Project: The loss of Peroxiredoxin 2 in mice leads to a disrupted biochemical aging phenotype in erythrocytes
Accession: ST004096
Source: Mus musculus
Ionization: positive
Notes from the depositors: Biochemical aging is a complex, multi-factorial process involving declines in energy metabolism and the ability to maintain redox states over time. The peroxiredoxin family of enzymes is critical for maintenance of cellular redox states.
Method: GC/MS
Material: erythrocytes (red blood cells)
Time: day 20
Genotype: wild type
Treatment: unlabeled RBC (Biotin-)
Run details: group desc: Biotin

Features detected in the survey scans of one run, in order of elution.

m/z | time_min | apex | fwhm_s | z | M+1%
170.1 | 10.46 | 7.5e4 | 1 | - | -
209.2 | 10.47 | 8.4e4 | 2 | - | -
146.6 | 10.49 | 1.4e5 | 2 | - | -
280.9 | 10.50 | 7.0e4 | 1 | - | -
428.2 | 10.50 | 1.5e5 | 2 | - | -
519.3 | 10.50 | 1.1e5 | 1 | 1 | 51
429.2 | 10.50 | 7.7e4 | 2 | - | -
188.2 | 10.51 | 2.9e5 | 1 | - | -
518.4 | 10.51 | 1.8e5 | 1 | - | -
218.3 | 10.51 | 7.4e4 | 2 | - | -
131.0 | 10.51 | 6.7e4 | 3 | - | -
221.3 | 10.51 | 6.3e4 | 2 | - | -
187.6 | 10.51 | 1.7e5 | 1 | - | -
189.1 | 10.51 | 1.3e5 | 1 | - | -
174.2 | 10.51 | 6.3e4 | 2 | - | -
217.1 | 10.52 | 1.3e5 | 1 | - | -
146.9 | 10.52 | 2.7e5 | 1 | - | -
72.5 | 10.52 | 2.7e5 | 2 | - | -
217.4 | 10.52 | 8.1e4 | 2 | - | -
207.9 | 10.53 | 1.1e5 | 2 | - | -
281.2 | 10.53 | 9.8e4 | 4 | - | -
146.2 | 10.55 | 2.5e5 | 1 | - | -
231.2 | 10.55 | 1.2e5 | 1 | - | -
306.3 | 10.55 | 1.0e5 | 1 | 1 | 20
243.2 | 10.55 | 1.0e5 | 1 | - | -
319.3 | 10.55 | 6.5e4 | 1 | 1 | 15
221.3 | 10.55 | 6.4e4 | 2 | - | -
133.1 | 10.56 | 3.1e5 | 1 | - | -
190.2 | 10.56 | 2.9e5 | 1 | - | -
103.0 | 10.56 | 2.7e5 | 1 | - | -
149.2 | 10.56 | 2.1e5 | 1 | - | -
145.2 | 10.56 | 1.8e5 | 1 | - | -
216.0 | 10.56 | 1.6e5 | 1 | - | -
201.4 | 10.56 | 1.6e5 | 1 | - | -
291.3 | 10.56 | 1.6e5 | 1 | - | -
130.1 | 10.56 | 1.4e5 | 1 | - | -
305.3 | 10.56 | 1.3e5 | 1 | - | -
59.1 | 10.56 | 1.0e5 | 1 | - | -
221.1 | 10.56 | 8.9e4 | 2 | - | -
317.3 | 10.56 | 8.0e4 | 1 | - | -
